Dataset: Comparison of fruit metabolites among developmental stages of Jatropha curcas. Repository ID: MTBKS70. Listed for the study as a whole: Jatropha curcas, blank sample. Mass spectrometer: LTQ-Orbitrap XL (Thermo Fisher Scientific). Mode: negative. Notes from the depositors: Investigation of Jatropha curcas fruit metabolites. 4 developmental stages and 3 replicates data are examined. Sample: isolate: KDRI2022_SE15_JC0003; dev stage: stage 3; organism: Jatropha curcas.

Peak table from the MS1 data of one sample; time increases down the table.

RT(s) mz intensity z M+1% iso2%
947 265.970 7.5e4 - - -
947 179.042 6.7e4 - - -
948 525.034 1.4e5 - - -
948 527.032 8.7e4 - - -
950 654.174 3.4e5 1 25 -
950 305.066 1.8e5 - - -
950 341.043 1.3e5 - - -
950 739.185 1.0e5 - - -
952 285.025 4.2e5 - - -
952 503.139 7.5e4 - - -
954 451.123 2.0e5 - - -
957 1322.648 1.0e5 - - -
959 1448.787 2.4e5 - - -
959 378.067 1.1e5 - - -
959 664.180 1.1e5 - - -
959 351.048 7.7e4 - - -
959 345.082 7.2e4 - - -
961 679.077 9.5e4 - - -
961 905.176 8.2e4 - - -
963 208.054 3.4e5 - - -
963 492.171 1.2e5 - - -
964 508.178 3.0e5 1 21 -
964 847.082 1.1e5 - - -
966 645.129 6.1e5 1 29 -
966 381.014 1.2e5 - - -
966 161.960 1.1e5 - - -
966 529.082 7.2e4 - - -
968 803.092 1.6e5 1 40 -
968 527.176 1.1e5 - - -
968 383.011 7.7e4 - - -
968 350.109 6.9e4 - - -
970 1145.684 6.1e5 - - -
970 833.356 1.4e5 - - -
970 225.066 1.3e5 - - -
971 351.129 9.5e4 - - -
973 876.327 3.5e5 - - -
973 305.066 1.8e5 - - -
973 648.185 1.2e5 - - -
973 513.124 9.8e4 - - -
975 781.051 1.5e5 - - -
977 335.004 1.9e5 - - -
978 179.060 7.4e4 - - -
980 739.186 1.4e5 - - -
980 797.176 9.3e4 1 45 -
980 699.217 8.9e4 - - -
982 843.182 2.2e5 1 38 -
982 445.193 1.2e5 - - -
982 483.060 8.7e4 - - -
983 627.155 7.1e5 1 30 6
983 967.161 6.8e5 1 44 13
983 546.072 6.2e5 1 18 -
983 703.046 4.0e5 1 33 62
983 472.157 1.1e5 - - -
983 551.064 9.9e4 - - -
985 483.065 1.6e5 - - -
985 573.072 1.3e5 - - -
985 605.121 1.1e5 - - -
985 581.044 7.8e4 - - -
985 617.098 6.9e4 - - -
985 483.091 6.6e4 - - -
987 1313.119 1.3e5 - - -
989 837.098 9.0e4 - - -
989 957.083 6.6e4 - - -
990 597.145 2.1e5 1 30 -
990 302.171 1.4e5 - - -
990 570.276 1.3e5 1 38 -
990 364.124 8.4e4 - - -
992 184.061 7.4e5 - - -
992 350.097 2.7e5 - - -
992 217.029 1.7e5 - - -
992 497.129 1.3e5 - - -
992 451.123 1.1e5 - - -
992 225.050 7.7e4 - - -
994 656.056 1.6e5 - - -
994 350.109 7.4e4 - - -
996 342.087 1.1e5 - - -
996 189.040 8.7e4 - - -
996 1314.123 8.0e4 - - -
996 225.052 6.9e4 - - -
997 803.092 6.4e5 1 47 9
997 215.032 5.0e5 - - -
997 208.054 2.9e5 - - -
997 179.058 1.5e5 - - -
997 386.108 1.3e5 - - -
997 555.154 1.3e5 - - -
997 252.051 1.1e5 - - -
997 596.115 1.1e5 - - -
997 179.052 9.2e4 - - -
999 983.061 5.3e5 1 46 11
999 225.057 2.1e5 - - -
999 732.061 1.6e5 2 80 -
999 679.077 1.6e5 - - -
999 784.148 8.2e4 - - -
999 647.124 6.8e4 - - -
1001 114.028 7.4e4 - - -
1003 191.056 5.6e5 1 10 -
1003 179.035 4.8e5 - - -
1003 707.181 1.9e5 - - -
1003 1147.690 1.6e5 - - -
1003 135.045 6.8e4 - - -
1003 834.360 6.6e4 - - -
1004 659.393 6.4e5 - - -
1004 899.223 8.0e4 - - -
1006 459.208 7.4e5 1 21 -
1006 189.076 5.6e5 - - -
1006 639.054 1.3e5 - - -
1006 659.178 1.2e5 2 76 -
1006 445.229 1.1e5 - - -
1006 538.185 9.6e4 - - -
1006 1135.655 6.9e4 - - -
1008 698.213 4.0e5 - - -
1008 187.061 1.0e5 - - -
1008 1025.072 8.2e4 1 53 -
1010 1146.687 4.4e5 - - -
1010 578.152 2.3e5 2 56 -
1010 227.055 1.5e5 - - -
1010 1157.311 1.5e5 - - -
1010 416.088 1.1e5 - - -
1011 869.249 2.5e5 1 40 -
1011 501.266 9.9e4 - - -
1011 725.086 6.6e4 - - -
1013 741.186 1.4e5 - - -
1013 831.088 1.2e5 1 50 -
1013 241.035 1.1e5 - - -
1015 145.050 2.3e5 - - -
1015 242.051 1.7e5 - - -
1015 759.197 1.3e5 - - -
1015 832.185 6.6e4 - - -
1017 627.155 3.1e5 1 26 -
1017 737.083 1.3e5 2 75 -
1017 519.053 1.0e5 - - -
1019 983.098 8.9e4 - - -
1019 399.529 8.6e4 - - -
1020 965.087 1.6e5 1 43 -
1020 868.241 1.5e5 2 76 -
1020 861.061 1.4e5 1 26 -
1020 723.192 7.8e4 - - -
1020 323.134 7.3e4 - - -
1022 1303.370 2.6e5 1 79 41
1022 739.186 2.3e5 1 38 -
1022 815.056 1.7e5 - - -
1022 674.183 1.4e5 - - -
1022 489.197 7.8e4 - - -
1025 800.232 7.0e5 1 34 -
1025 487.100 6.7e5 1 27 30
1025 671.092 5.2e5 1 27 55
1025 1049.274 5.0e5 1 40 24
1025 514.119 3.0e5 1 18 -
1025 1195.296 2.9e5 1 48 27
1025 650.207 2.8e5 - - -
1025 287.055 2.8e5 - - -
1025 903.254 2.2e5 1 36 -
1025 817.113 2.2e5 1 35 53
1025 137.024 1.3e5 - - -
1025 541.118 8.6e4 - - -
1025 597.160 7.6e4 - - -
1025 507.113 7.4e4 - - -
1027 946.253 5.1e5 1 40 10
1027 341.087 3.8e5 1 21 -
1027 378.140 2.4e5 - - -
1027 244.082 2.2e5 1 14 -
1027 660.140 1.3e5 - - -
1027 477.103 1.1e5 - - -
1027 796.228 1.1e5 - - -
1029 633.121 5.2e5 1 30 29
1029 639.053 5.0e5 2 57 -
1029 597.128 1.8e5 1 17 -
1029 597.179 1.8e5 - - -
1029 671.062 1.3e5 2 85 -
1029 1297.125 1.2e5 1 73 37
1029 744.264 7.9e4 - - -
1031 907.191 4.2e5 1 54 -
1031 633.072 1.9e5 1 42 -
1031 1281.129 1.8e5 1 58 -
1031 453.092 1.1e5 - - -
1031 648.059 8.1e4 - - -
1032 597.119 7.8e4 1 40 -
1032 1027.088 6.9e4 - - -
1034 640.062 2.3e5 2 68 -
1034 225.066 2.1e5 - - -
1034 931.175 7.5e4 - - -
1036 474.244 1.6e5 - - -
1036 1081.229 1.2e5 1 74 -
1037 643.186 4.6e5 1 31 -
1037 443.191 3.9e5 1 23 -
1037 931.249 2.5e5 1 57 -
1037 573.072 1.8e5 - - -
1037 483.063 1.5e5 - - -
1037 611.160 1.4e5 1 39 -
1039 885.243 6.2e5 1 37 13
1039 703.045 5.9e5 1 35 73
1039 619.129 4.8e5 1 32 -
1039 546.072 4.8e5 1 17 -
1039 371.097 2.3e5 - - -
1039 637.139 1.5e5 1 34 -
1039 683.145 1.5e5 - - -
1039 529.082 1.5e5 - - -
1039 581.045 8.8e4 - - -
1039 313.056 8.7e4 - - -
1039 551.064 7.7e4 - - -
